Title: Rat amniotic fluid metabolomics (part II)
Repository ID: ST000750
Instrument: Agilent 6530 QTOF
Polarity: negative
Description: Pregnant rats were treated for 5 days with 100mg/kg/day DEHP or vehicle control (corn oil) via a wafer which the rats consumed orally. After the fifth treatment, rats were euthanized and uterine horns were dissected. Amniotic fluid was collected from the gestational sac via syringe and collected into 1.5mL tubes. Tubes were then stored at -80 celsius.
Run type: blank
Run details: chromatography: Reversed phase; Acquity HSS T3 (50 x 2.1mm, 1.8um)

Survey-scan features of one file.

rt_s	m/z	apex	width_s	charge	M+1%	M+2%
32	672.860	1.4e4	2	-	-	-
32	264.934	1.2e4	2	-	-	-
33	306.919	2.4e4	2	-	-	-
33	102.957	4.8e4	2	-	-	-
33	335.046	1.6e4	2	-	-	-
33	313.065	1.5e4	2	-	-	-
33	104.954	1.5e4	2	-	-	-
33	228.902	1.2e4	2	-	-	-
41	963.191	1.5e4	6	1	33	-
42	190.977	1.7e6	3	1	7	2
42	110.970	4.6e4	3	-	-	-
42	957.173	2.2e4	5	1	36	-
43	941.207	6.3e4	9	1	34	12
43	410.998	1.3e4	3	-	-	-
43	621.101	3.9e4	3	-	-	-
44	919.225	1.2e5	8	1	35	11
44	957.181	2.1e4	11	1	38	-
45	621.127	4.0e4	3	-	-	-
46	935.197	2.9e4	9	1	38	-
48	459.075	4.6e4	14	1	20	4
48	126.959	1.2e4	6	-	-	-
48	124.961	3.3e4	6	-	-	-
49	88.989	1.1e6	6	1	3	1
49	179.014	7.7e4	4	1	7	2
49	627.111	4.3e4	7	1	26	9
49	643.083	1.4e4	7	1	27	-
49	187.000	1.5e5	4	1	7	-
49	128.994	4.6e4	3	1	11	-
49	186.003	3.4e4	4	-	-	-
49	218.024	1.9e4	4	1	8	-
50	127.996	6.3e5	4	-	-	-
50	257.035	3.4e4	3	-	-	-
50	240.006	1.8e4	5	1	8	-
50	163.970	1.2e4	5	-	-	-
50	328.995	1.3e4	10	-	-	-
51	313.023	9.8e4	9	1	12	-
53	173.946	2.3e4	4	-	-	-
53	343.954	4.4e4	15	-	-	-
53	144.973	3.6e4	5	-	-	-
54	146.942	1.4e4	11	-	-	-
55	174.983	8.9e4	6	1	8	-
55	86.974	2.4e4	6	1	4	-
55	188.999	2.1e4	4	-	-	-
55	343.012	3.8e4	5	-	-	-
56	200.995	6.5e4	10	1	7	-
56	481.058	3.1e4	12	1	20	5
57	88.989	8.7e5	5	1	3	1
57	179.014	6.1e4	4	1	9	2
57	112.986	1.6e4	4	1	8	-
57	156.972	1.3e4	9	-	-	-
58	278.992	3.5e4	8	1	11	5
59	671.079	1.2e4	7	1	28	11
59	335.008	6.0e5	5	1	13	2
59	166.980	6.0e5	7	1	6	1
59	356.991	8.2e4	5	1	14	-
59	649.097	3.7e4	6	1	26	6
61	190.978	5.6e5	5	1	6	2
61	380.991	4.0e4	4	1	14	-
61	359.007	2.7e4	4	1	15	-
61	264.947	1.6e4	6	-	-	-
61	110.971	1.3e4	5	-	-	-
62	224.937	1.2e4	9	-	-	-
65	117.019	1.3e5	4	1	5	-
65	343.995	3.2e4	40	1	17	-
65	313.065	2.9e4	15	1	12	-
65	135.031	2.3e4	5	1	7	-
66	147.029	2.9e4	6	-	-	-
66	157.012	1.3e4	16	-	-	-
71	128.036	3.6e5	5	-	-	-
71	257.078	2.4e4	3	1	14	3
71	372.105	2.3e4	5	1	17	5
71	129.036	2.3e4	5	-	-	-
71	185.994	1.6e4	6	-	-	-
71	240.048	1.3e4	6	1	11	-
71	173.009	3.1e4	9	1	7	-
74	130.051	2.6e4	4	1	7	-
75	151.026	4.0e4	8	1	8	-
78	117.020	1.3e5	5	1	5	-
78	180.066	8.2e4	6	1	10	1
78	424.136	1.7e4	4	1	21	5
78	361.090	1.6e4	5	1	16	6
80	279.039	1.2e5	8	1	10	32
80	243.062	2.6e4	7	1	12	-
80	289.068	1.6e4	5	1	14	-
81	333.094	1.9e4	4	1	16	-
81	189.040	1.9e4	5	1	11	-
83	147.030	1.6e4	5	1	9	-
84	151.026	2.5e4	4	1	6	-
87	188.003	1.8e4	8	-	-	-
87	232.029	1.5e4	5	-	-	-
88	130.087	9.4e4	10	1	7	1
88	130.050	2.9e4	4	1	7	-
89	215.044	1.4e4	10	-	-	-
89	253.093	1.4e4	6	1	12	-
90	197.067	2.0e4	11	-	-	-
90	198.074	1.6e4	11	-	-	-
95	103.040	3.6e4	9	1	5	-
95	171.027	1.4e4	28	-	-	-
96	161.987	4.0e4	14	-	-	-
99	129.061	5.9e4	10	-	-	-
100	326.088	1.5e4	15	1	19	5
104	229.069	1.1e4	4	1	10	-
106	286.073	1.5e4	3	-	-	-
108	267.074	1.2e4	5	1	16	-
110	160.044	3.7e5	7	1	8	5
110	343.077	4.1e4	6	1	18	13
110	321.095	3.6e4	6	1	17	12
111	228.031	2.7e4	9	1	9	6
111	218.002	1.9e4	8	-	-	-
111	196.021	1.5e4	8	-	-	-
111	182.046	3.9e4	7	1	10	-
117	204.981	2.1e4	7	1	8	8
128	115.040	7.6e4	14	-	-	-
133	326.088	4.0e4	5	1	18	3
141	174.956	1.2e4	33	-	-	-
144	165.041	1.8e4	8	-	-	-
144	230.013	5.0e4	17	1	11	-
145	165.071	2.6e4	3	1	10	-
147	188.986	2.4e5	7	1	7	5
148	164.072	3.0e5	7	1	10	-
148	232.059	4.2e4	8	1	13	-
148	351.133	2.1e4	7	1	21	-
149	683.267	2.0e4	5	1	41	10
149	222.030	1.1e4	8	1	12	35
150	117.056	1.8e4	11	1	7	-
154	165.042	2.3e4	6	-	-	-
155	217.065	2.0e4	4	1	10	9
173	174.956	1.4e4	26	1	5	-
176	117.056	1.4e4	10	-	-	-
179	172.992	3.2e5	6	1	7	-
179	174.983	1.8e4	4	-	-	-
179	368.972	1.2e4	4	1	16	-
192	174.963	1.4e4	7	-	-	-
194	174.957	1.4e4	17	-	-	-
197	212.002	2.5e5	6	1	10	5
197	279.989	1.5e4	6	1	13	6
200	218.996	1.5e4	6	1	9	-
208	185.043	1.5e4	11	1	8	-
209	257.101	2.9e4	3	1	11	-
209	117.056	1.4e5	11	1	6	-
212	229.155	1.9e4	5	1	17	-
213	571.285	3.9e4	4	1	30	6
213	271.070	2.8e4	9	1	16	-
213	213.005	1.3e4	7	-	-	-
214	239.059	1.9e4	6	1	13	59
214	261.041	1.7e4	8	-	-	-
214	203.083	4.5e5	6	1	12	27
214	407.173	1.1e5	5	1	27	57
214	429.155	4.9e4	6	1	27	62
228	181.050	2.4e4	5	1	11	2
228	203.002	2.6e4	4	1	10	6
231	218.105	5.9e4	5	1	13	1
232	254.081	6.2e4	5	1	14	32
232	264.110	1.2e4	5	1	16	-
243	195.052	1.6e4	7	1	11	-
256	461.124	1.5e4	3	1	18	9
258	129.056	6.0e5	8	1	6	1
258	281.101	4.4e4	6	1	14	3
258	187.014	1.2e4	10	-	-	-
259	197.043	3.0e4	11	1	10	-
263	153.019	1.9e4	7	1	10	-
264	179.057	6.2e4	5	1	9	-
274	203.002	5.7e4	6	1	9	6
274	259.130	1.7e4	11	1	14	-
281	187.014	1.1e4	13	1	9	35
281	281.101	4.3e4	8	1	14	3
281	197.043	3.3e4	13	1	9	2
282	129.056	7.5e5	8	1	6	-
286	330.096	2.4e4	7	1	17	-
286	246.038	1.4e4	7	1	13	-
287	178.051	2.1e5	7	1	11	1
298	209.068	1.2e4	5	1	11	-
307	230.013	1.3e4	6	-	-	-
312	263.104	1.3e5	6	1	15	2
312	331.091	1.5e4	7	1	15	3
315	486.305	2.6e4	4	1	25	4
316	297.064	1.9e4	4	1	15	-
316	137.037	2.8e4	5	1	8	-
316	205.024	2.4e4	5	1	9	-
318	347.034	1.3e4	4	1	22	-
320	397.004	8.6e4	5	1	16	11
321	187.007	1.6e6	6	1	8	5
322	254.994	3.1e4	9	1	11	7
329	131.071	1.3e4	5	1	9	-
330	212.979	9.6e4	7	1	5	-
330	168.989	7.0e4	7	1	3	-
335	187.129	3.3e4	7	1	5	3
343	894.444	1.2e4	4	1	45	15
352	230.996	3.9e4	5	1	10	6
368	131.071	1.2e4	7	-	-	-
372	194.046	1.9e4	7	1	11	-
381	131.071	1.6e4	7	1	9	-
381	361.129	1.6e4	6	1	23	6
383	508.289	3.4e4	4	1	28	6
386	595.322	3.7e4	4	1	32	7
390	252.045	1.2e4	5	1	16	-
394	666.359	1.1e5	4	1	35	7
396	345.134	1.5e4	6	1	22	-
396	755.385	1.6e4	7	1	44	11
398	740.337	1.8e4	4	1	39	10
417	199.007	6.4e4	7	1	10	-
422	213.018	1.9e4	5	1	10	33
423	165.055	2.5e4	7	1	11	2
441	256.967	1.3e4	5	-	-	-
441	258.966	1.3e4	5	-	-	-
443	204.066	3.5e4	7	1	14	2
444	345.134	6.3e4	5	1	20	3
457	112.986	2.0e4	187	-	-	-
458	145.043	1.2e4	5	1	13	-
466	174.956	1.9e4	185	-	-	-
490	297.038	1.1e5	8	1	15	2
490	205.011	1.4e4	13	-	-	-
491	137.024	1.7e5	11	1	8	1
501	547.775	7.8e4	5	2	60	-
501	565.763	2.2e4	5	2	63	-
508	413.122	5.6e4	9	1	23	5
508	475.092	1.4e4	9	1	27	7
510	691.278	1.7e6	4	1	45	11
510	345.135	1.5e6	6	1	21	3
510	713.260	2.2e5	5	1	41	11
510	381.112	1.2e5	7	1	20	33
510	691.502	1.2e5	2	-	-	-
513	403.093	1.3e4	10	1	21	34
528	245.049	5.4e4	32	-	-	-
535	347.151	2.0e5	5	1	20	3
535	415.138	2.3e4	5	1	21	4
535	383.127	1.8e4	5	1	22	39
535	695.308	1.4e4	3	1	41	9
540	240.978	1.2e4	28	-	-	-
553	766.837	2.7e4	4	2	81	-
596	255.087	1.1e5	5	1	13	3
599	213.022	2.0e4	31	-	-	-
603	604.317	1.3e5	5	2	66	-
604	622.305	3.6e4	5	2	65	-
617	940.453	4.1e4	4	1	52	15
646	187.097	3.6e4	5	1	11	1
660	112.986	2.1e4	811	-	-	-
690	345.155	1.4e4	6	1	18	4
693	385.169	1.4e4	23	-	-	-
703	159.102	2.4e4	5	1	11	-
723	696.772	1.6e4	5	2	68	-
726	157.087	1.6e4	11	-	-	-
736	495.224	1.4e4	5	1	33	7
762	229.054	3.7e4	24	1	12	7
773	716.853	1.8e4	5	2	73	-
775	383.154	3.4e4	13	1	24	-
783	257.080	1.3e4	5	1	16	-
783	235.098	5.5e4	5	1	15	2
783	191.108	3.3e4	5	1	14	2
783	281.103	2.0e4	5	1	16	-
783	221.118	1.2e4	5	1	18	-
786	159.102	1.2e4	6	1	11	-
789	462.177	2.5e4	5	1	26	5
790	330.055	2.8e4	5	1	19	7
806	395.163	3.2e4	5	1	25	37
806	405.191	1.6e4	5	1	25	7
811	381.122	1.5e4	5	1	21	35
811	345.146	1.3e4	5	1	23	-
832	397.179	7.1e4	5	1	24	34
832	407.208	7.4e4	5	1	24	7
838	381.122	1.7e4	5	1	19	34
838	345.146	1.2e4	5	1	20	5
840	541.266	2.6e4	5	1	32	9
844	313.119	2.1e4	5	1	22	4
867	539.250	2.6e4	5	1	30	9
868	313.119	2.3e4	5	1	19	3
877	369.174	3.1e4	16	1	24	8
885	527.214	1.2e4	4	1	30	8
894	253.144	1.1e4	11	-	-	-
918	333.207	1.6e4	5	1	25	5
921	583.257	3.4e4	5	1	37	9
927	367.159	5.7e5	16	1	20	7
928	435.146	3.1e4	19	-	-	-
937	350.028	6.6e4	5	1	17	10
939	415.198	1.4e4	5	1	23	-
943	239.093	5.0e5	5	1	12	2
943	307.080	2.3e4	5	1	17	-
943	501.174	1.4e4	4	1	30	8
947	185.097	6.7e4	4	1	15	-
947	229.087	2.9e4	4	1	16	4
947	297.074	2.5e4	4	1	16	-
947	170.073	1.2e4	5	1	15	-
951	242.176	2.8e4	5	1	16	2
951	241.087	4.9e4	5	1	16	3
953	185.118	2.6e4	5	1	11	-
957	413.201	4.3e4	14	-	-	-
963	369.175	7.5e4	16	1	22	8
981	187.134	2.6e4	5	1	12	-
990	331.176	2.6e4	5	1	19	4
994	229.144	1.2e4	5	1	15	-
997	241.144	1.9e4	5	1	15	-
1039	369.175	2.1e5	18	1	22	7
1039	309.171	1.4e4	5	1	20	-
1040	437.162	1.5e4	21	1	26	-
1040	187.133	2.1e4	6	1	14	-
1045	293.176	1.3e4	5	1	22	-
1048	397.206	7.5e4	16	1	23	9
1056	279.124	6.1e4	5	1	16	3
1059	434.219	1.7e4	5	1	30	6
1061	293.176	1.6e4	5	1	19	-
1067	448.307	5.9e4	5	1	30	6
1073	541.338	1.2e4	5	1	34	9
1074	395.190	1.3e4	18	1	25	-
1081	399.221	1.1e4	16	1	24	-
1083	292.098	2.2e4	4	1	18	-
1086	465.250	1.9e4	5	1	26	7
1091	286.145	2.4e4	5	1	18	3
1095	539.250	2.0e4	6	1	33	-
1104	369.174	1.6e4	22	-	-	-
1110	514.285	1.1e4	11	1	31	13
1112	317.059	6.1e4	5	1	19	34
1112	231.022	2.6e4	5	1	15	34
1120	257.176	1.3e4	5	1	16	3
1121	499.291	1.4e4	5	1	33	9
1123	446.292	1.7e4	5	1	31	-
1123	267.124	3.8e5	5	1	15	2
1124	335.111	2.0e4	5	1	19	-
1124	505.209	1.8e4	5	1	27	9
1134	205.123	2.6e4	5	1	14	2
1135	273.110	1.1e4	5	1	16	-
1135	531.309	1.3e4	4	-	-	-
1136	541.339	2.3e4	5	1	37	9
1138	464.302	1.0e5	5	1	28	5
1140	119.036	2.0e4	3	1	6	-
1140	982.990	1.1e4	2	1	24	-
1145	511.291	3.2e4	5	1	31	7
1148	624.339	1.1e4	6	1	39	10
1154	174.956	2.2e4	359	-	-	-
1160	437.291	1.8e4	4	1	31	5
1165	624.336	2.2e4	6	1	36	9
1166	556.326	4.9e4	4	1	29	7
1168	215.165	1.6e4	5	1	13	2
1168	613.359	1.6e4	5	1	36	9
1172	525.344	1.0e5	5	1	31	6
1172	515.315	3.2e4	5	1	31	39
1176	437.291	1.7e4	4	1	28	6
1182	233.154	1.5e4	5	1	18	3
1182	239.165	1.4e4	4	1	15	-
1190	277.181	1.5e4	5	1	16	-
1191	580.326	1.2e4	5	1	30	8
1193	525.344	6.5e5	5	1	30	6
1193	515.315	1.3e5	5	1	30	35
1193	995.659	3.5e4	4	1	59	49
1205	277.145	8.2e4	4	1	16	3
1209	498.290	3.1e4	12	1	31	-
1212	507.225	1.7e5	5	1	27	6
1212	529.208	1.7e4	5	1	28	-
1221	448.308	4.2e5	4	1	28	4
1221	516.294	2.7e4	5	1	31	7
1221	897.621	2.1e4	3	1	63	17
1224	397.223	1.2e4	5	1	23	6
1226	407.280	3.4e4	4	1	26	5
1230	481.281	3.0e4	5	1	27	-
1233	391.286	2.0e4	5	1	30	6
1233	437.291	2.5e4	5	1	30	6
1241	567.317	1.3e4	5	1	36	9
1244	448.308	2.1e5	4	1	29	5
1244	516.294	1.5e4	5	1	31	9
1253	241.181	1.4e4	5	1	17	-
1260	376.226	1.4e4	8	-	-	-
1266	250.144	2.3e4	4	1	17	-
1267	309.207	2.8e4	5	1	21	-
1272	315.254	3.9e4	4	1	18	-
1272	285.207	1.5e4	4	1	19	-
1279	512.297	7.0e4	2	1	23	6
1282	271.228	2.5e4	4	1	19	2
1282	295.227	1.4e4	4	1	20	-
1284	265.148	1.2e4	22	-	-	-
1286	317.212	1.4e4	4	1	23	-
1290	621.328	1.9e4	4	1	36	10
1290	243.196	1.3e4	4	1	23	-
1291	295.228	1.7e5	3	1	18	-
1291	363.215	1.1e4	4	1	23	-
1293	507.224	1.5e4	9	1	32	-
1294	447.275	1.9e4	4	1	29	-
1294	512.300	4.2e5	4	1	25	4
1294	502.271	4.6e4	4	1	25	34
1294	580.287	2.2e4	4	1	28	-
1294	979.598	2.0e4	3	1	50	16
1295	432.311	1.3e4	4	1	30	8
1296	586.315	2.1e4	3	1	35	8
1297	271.227	1.6e4	3	1	17	-
1297	437.291	8.8e4	4	1	27	5
1298	311.223	1.7e5	4	1	18	3
1298	333.205	1.3e4	4	1	19	-
1299	538.316	5.8e4	4	1	29	6
1300	223.170	1.4e4	4	1	19	-
1300	659.146	1.4e4	4	1	47	17
1302	487.327	1.4e4	4	1	31	10
1302	463.306	1.2e4	4	1	30	15
1303	391.286	1.6e5	4	1	25	4
1303	427.262	2.0e4	4	1	27	40
1303	437.291	1.8e4	3	1	25	7
1303	295.228	1.6e4	4	1	24	-
1303	459.273	1.2e4	4	1	31	-
1304	562.316	8.5e4	6	1	29	6
1304	552.287	1.2e4	6	1	29	40
1305	453.323	2.5e4	5	1	30	-
1305	431.317	2.0e4	4	1	27	-
1306	586.317	1.4e5	4	1	29	7
